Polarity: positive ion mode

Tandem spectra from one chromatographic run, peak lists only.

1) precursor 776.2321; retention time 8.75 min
149.046 (I=77), 223.064 (I=329), 225.044 (I=93), 266.999 (I=126), 281.050 (I=240), 282.051 (I=73), 285.010 (I=177), 297.083 (I=108), 299.062 (I=337), 300.063 (I=76), 341.018 (I=202), 342.019 (I=73), 355.071 (I=999), 356.071 (I=340), 357.069 (I=186), 359.029 (I=274), 360.029 (I=84), 371.102 (I=325), 372.104 (I=116), 373.096 (I=71), 429.089 (I=255), 430.090 (I=116)

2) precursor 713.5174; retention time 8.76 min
80.949 (I=14), 118.096 (I=11), 651.530 (I=16), 710.615 (I=12), 711.542 (I=14), 711.588 (I=11), 713.519 (I=999)

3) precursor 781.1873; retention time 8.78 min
187.037 (I=27), 223.064 (I=41), 225.064 (I=30), 281.051 (I=39), 282.050 (I=31), 283.049 (I=33), 287.011 (I=27), 299.061 (I=53), 301.061 (I=32), 341.021 (I=49), 342.023 (I=34), 355.070 (I=111), 356.074 (I=87), 357.068 (I=117), 358.067 (I=28), 359.029 (I=41), 360.031 (I=42), 361.027 (I=28), 371.102 (I=29), 372.106 (I=28), 373.097 (I=31), 781.186 (I=999)

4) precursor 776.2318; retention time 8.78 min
167.056 (I=76), 223.065 (I=381), 225.040 (I=95), 266.998 (I=133), 281.051 (I=286), 285.010 (I=210), 286.009 (I=72), 297.085 (I=83), 299.062 (I=448), 300.064 (I=80), 341.019 (I=285), 355.069 (I=999), 356.075 (I=303), 357.069 (I=224), 359.031 (I=291), 360.032 (I=88), 371.100 (I=364), 372.103 (I=76), 373.100 (I=98), 429.092 (I=234), 430.087 (I=161), 431.086 (I=78)

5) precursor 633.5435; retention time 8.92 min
250.258 (I=31), 264.269 (I=53), 321.240 (I=64), 322.240 (I=51), 323.257 (I=262), 324.258 (I=80), 333.274 (I=53), 631.463 (I=33), 631.531 (I=110), 633.543 (I=999)

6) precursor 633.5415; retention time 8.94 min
109.104 (I=27), 264.274 (I=50), 321.241 (I=57), 322.244 (I=24), 323.256 (I=300), 324.259 (I=29), 333.276 (I=36), 631.530 (I=131), 631.596 (I=23), 633.544 (I=999)

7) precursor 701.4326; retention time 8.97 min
147.118 (I=54), 184.073 (I=52), 193.015 (I=72), 197.083 (I=60), 223.064 (I=95), 270.316 (I=52), 355.064 (I=107), 359.023 (I=60), 698.489 (I=106), 698.986 (I=84), 699.495 (I=91), 699.600 (I=141), 701.429 (I=999)

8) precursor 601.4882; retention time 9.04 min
164.984 (I=206), 179.002 (I=738), 180.003 (I=135), 180.979 (I=330), 194.997 (I=599), 195.996 (I=118), 197.012 (I=365), 198.991 (I=139), 210.990 (I=167), 213.006 (I=367), 214.985 (I=133), 229.002 (I=395), 249.078 (I=161), 250.079 (I=90), 253.215 (I=81), 267.089 (I=126), 281.102 (I=120), 334.241 (I=105), 581.535 (I=82), 586.447 (I=103), 599.497 (I=83), 601.486 (I=999)

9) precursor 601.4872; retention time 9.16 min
164.986 (I=350), 165.985 (I=66), 179.001 (I=840), 180.002 (I=151), 180.983 (I=344), 182.987 (I=61), 194.997 (I=539), 195.995 (I=66), 196.976 (I=83), 197.011 (I=372), 198.992 (I=95), 210.991 (I=247), 213.006 (I=249), 214.985 (I=94), 229.003 (I=271), 230.003 (I=70), 247.011 (I=64), 249.078 (I=195), 267.090 (I=150), 281.105 (I=170), 282.106 (I=67), 601.488 (I=999)

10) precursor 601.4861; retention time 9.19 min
164.985 (I=305), 179.002 (I=999), 180.000 (I=212), 180.980 (I=258), 194.996 (I=659), 195.997 (I=98), 196.973 (I=136), 197.011 (I=500), 198.992 (I=230), 210.992 (I=234), 213.007 (I=467), 214.985 (I=248), 229.001 (I=370), 230.004 (I=75), 249.078 (I=185), 263.093 (I=73), 265.075 (I=80), 267.092 (I=142), 281.109 (I=94), 283.083 (I=78), 334.242 (I=78), 601.488 (I=963)

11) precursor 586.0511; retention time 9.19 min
165.091 (I=82), 349.966 (I=97), 393.970 (I=108), 413.980 (I=86), 429.218 (I=49), 455.990 (I=77), 475.996 (I=74), 558.017 (I=999), 559.016 (I=102), 584.547 (I=59), 586.047 (I=388)

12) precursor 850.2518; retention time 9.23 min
73.047 (I=69), 223.063 (I=252), 225.045 (I=57), 267.000 (I=61), 281.051 (I=165), 285.010 (I=140), 297.082 (I=84), 299.063 (I=192), 341.018 (I=244), 355.071 (I=999), 356.070 (I=335), 357.070 (I=218), 359.029 (I=288), 360.030 (I=56), 371.102 (I=364), 372.103 (I=102), 373.097 (I=70), 415.035 (I=59), 429.088 (I=211), 430.091 (I=98), 431.085 (I=66), 445.120 (I=126)

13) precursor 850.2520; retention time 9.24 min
73.047 (I=50), 149.045 (I=90), 223.065 (I=208), 224.063 (I=55), 267.000 (I=118), 281.052 (I=204), 285.011 (I=172), 297.082 (I=84), 299.061 (I=283), 341.018 (I=158), 342.016 (I=59), 355.070 (I=999), 356.071 (I=292), 357.068 (I=176), 359.028 (I=253), 360.028 (I=63), 371.103 (I=316), 372.102 (I=130), 373.097 (I=65), 429.088 (I=175), 430.090 (I=79), 445.120 (I=103)

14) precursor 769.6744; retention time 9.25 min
164.985 (I=81), 179.001 (I=311), 180.002 (I=37), 180.981 (I=116), 194.999 (I=129), 195.995 (I=67), 196.976 (I=53), 197.012 (I=190), 198.010 (I=27), 198.991 (I=81), 210.991 (I=112), 213.006 (I=114), 214.989 (I=77), 229.000 (I=109), 249.082 (I=30), 265.079 (I=41), 281.105 (I=40), 435.277 (I=100), 436.279 (I=34), 450.296 (I=29), 517.394 (I=37), 769.674 (I=999)

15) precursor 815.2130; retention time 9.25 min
147.065 (I=153), 149.045 (I=197), 207.031 (I=115), 221.085 (I=282), 225.043 (I=173), 239.094 (I=428), 267.000 (I=141), 281.050 (I=343), 282.052 (I=79), 285.009 (I=213), 299.064 (I=342), 300.062 (I=120), 301.056 (I=89), 341.017 (I=148), 344.981 (I=102), 355.070 (I=999), 356.070 (I=352), 357.070 (I=245), 359.030 (I=147), 360.028 (I=85), 415.035 (I=114), 416.040 (I=116)

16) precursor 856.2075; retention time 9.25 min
73.049 (I=76), 223.065 (I=147), 225.060 (I=86), 281.053 (I=112), 283.050 (I=108), 285.012 (I=59), 287.009 (I=61), 297.096 (I=54), 299.061 (I=139), 301.066 (I=63), 342.022 (I=50), 355.070 (I=327), 356.072 (I=323), 357.065 (I=264), 358.066 (I=179), 359.028 (I=82), 361.024 (I=90), 371.106 (I=82), 373.106 (I=71), 374.099 (I=52), 431.089 (I=80), 856.209 (I=999)

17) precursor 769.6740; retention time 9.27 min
164.985 (I=107), 165.985 (I=35), 179.001 (I=286), 180.002 (I=94), 180.980 (I=87), 194.997 (I=224), 197.010 (I=104), 198.011 (I=52), 198.990 (I=55), 210.992 (I=84), 213.007 (I=100), 214.011 (I=31), 214.983 (I=34), 229.001 (I=120), 230.002 (I=27), 249.081 (I=46), 263.095 (I=70), 267.088 (I=55), 281.103 (I=73), 435.282 (I=61), 436.276 (I=43), 769.676 (I=999)

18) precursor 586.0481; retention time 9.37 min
81.069 (I=36), 165.091 (I=49), 305.249 (I=62), 327.229 (I=36), 393.978 (I=60), 413.975 (I=31), 455.986 (I=113), 475.993 (I=49), 558.017 (I=999), 559.019 (I=174), 586.048 (I=264)

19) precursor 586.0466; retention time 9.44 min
117.960 (I=50), 223.094 (I=49), 393.978 (I=60), 475.992 (I=184), 495.997 (I=40), 558.017 (I=999), 559.019 (I=117), 586.046 (I=390)

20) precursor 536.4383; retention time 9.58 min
119.087 (I=60), 133.100 (I=62), 145.102 (I=41), 159.117 (I=47), 171.116 (I=49), 175.148 (I=39), 177.164 (I=53), 183.115 (I=50), 211.146 (I=42), 221.132 (I=42), 281.296 (I=143), 282.279 (I=999), 283.285 (I=175), 284.293 (I=38), 299.306 (I=187), 300.308 (I=58), 318.790 (I=92), 355.073 (I=44), 363.790 (I=41), 381.802 (I=37), 444.372 (I=61), 453.783 (I=38)

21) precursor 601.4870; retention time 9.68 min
164.987 (I=283), 166.983 (I=75), 179.002 (I=973), 180.002 (I=213), 180.982 (I=197), 182.989 (I=58), 194.996 (I=673), 196.976 (I=215), 197.012 (I=429), 198.991 (I=133), 199.991 (I=86), 210.992 (I=364), 213.007 (I=356), 214.986 (I=354), 229.001 (I=408), 247.017 (I=64), 249.078 (I=238), 263.093 (I=121), 267.091 (I=175), 281.106 (I=214), 558.012 (I=87), 601.487 (I=999)

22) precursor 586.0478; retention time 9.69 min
279.281 (I=40), 280.260 (I=44), 282.279 (I=87), 308.292 (I=41), 349.966 (I=39), 393.968 (I=146), 413.980 (I=70), 455.995 (I=92), 475.997 (I=102), 558.014 (I=999), 559.021 (I=248), 583.487 (I=43), 586.047 (I=370)

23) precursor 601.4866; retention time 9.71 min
164.985 (I=277), 179.001 (I=977), 180.001 (I=253), 180.982 (I=366), 182.982 (I=101), 194.996 (I=818), 195.996 (I=109), 196.973 (I=160), 197.012 (I=430), 198.012 (I=118), 198.993 (I=202), 210.991 (I=240), 213.006 (I=270), 214.007 (I=139), 214.987 (I=202), 229.001 (I=400), 249.079 (I=164), 263.098 (I=126), 267.090 (I=171), 281.108 (I=237), 558.021 (I=127), 601.486 (I=999)

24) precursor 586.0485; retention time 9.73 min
81.069 (I=40), 266.251 (I=38), 280.269 (I=41), 287.950 (I=43), 290.931 (I=53), 297.290 (I=39), 298.323 (I=46), 331.953 (I=48), 373.970 (I=40), 393.969 (I=148), 411.985 (I=54), 413.976 (I=41), 455.989 (I=130), 475.997 (I=182), 493.998 (I=44), 496.006 (I=49), 558.017 (I=999), 559.014 (I=124), 565.573 (I=62), 583.513 (I=42), 584.484 (I=47), 586.049 (I=384)

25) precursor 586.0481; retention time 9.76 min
280.261 (I=52), 281.299 (I=58), 284.296 (I=39), 331.951 (I=33), 393.968 (I=55), 413.975 (I=43), 455.989 (I=107), 475.995 (I=116), 496.009 (I=37), 558.016 (I=999), 559.018 (I=144), 563.552 (I=37), 564.581 (I=34), 565.580 (I=34), 586.046 (I=256)

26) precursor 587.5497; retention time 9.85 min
165.090 (I=13), 331.952 (I=15), 391.979 (I=22), 393.972 (I=29), 411.986 (I=13), 433.977 (I=17), 455.983 (I=26), 475.995 (I=64), 494.009 (I=15), 558.017 (I=380), 559.022 (I=59), 585.070 (I=22), 585.286 (I=14), 585.442 (I=30), 586.047 (I=138), 587.548 (I=999)

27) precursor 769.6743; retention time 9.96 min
164.985 (I=81), 167.069 (I=39), 179.002 (I=241), 180.001 (I=30), 180.983 (I=73), 194.995 (I=236), 195.997 (I=40), 196.978 (I=54), 197.012 (I=124), 198.011 (I=33), 210.991 (I=107), 213.007 (I=83), 214.983 (I=43), 229.002 (I=117), 247.013 (I=32), 249.079 (I=42), 263.097 (I=29), 267.089 (I=74), 281.106 (I=60), 435.277 (I=53), 449.292 (I=36), 769.675 (I=999)

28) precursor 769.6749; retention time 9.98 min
164.986 (I=67), 179.001 (I=287), 179.999 (I=33), 180.998 (I=32), 181.982 (I=40), 194.997 (I=157), 195.996 (I=34), 196.977 (I=37), 197.012 (I=114), 198.994 (I=32), 210.990 (I=83), 213.005 (I=117), 214.986 (I=79), 229.002 (I=106), 230.003 (I=33), 267.089 (I=76), 279.093 (I=28), 281.103 (I=36), 283.088 (I=40), 435.274 (I=64), 449.296 (I=28), 769.676 (I=999)
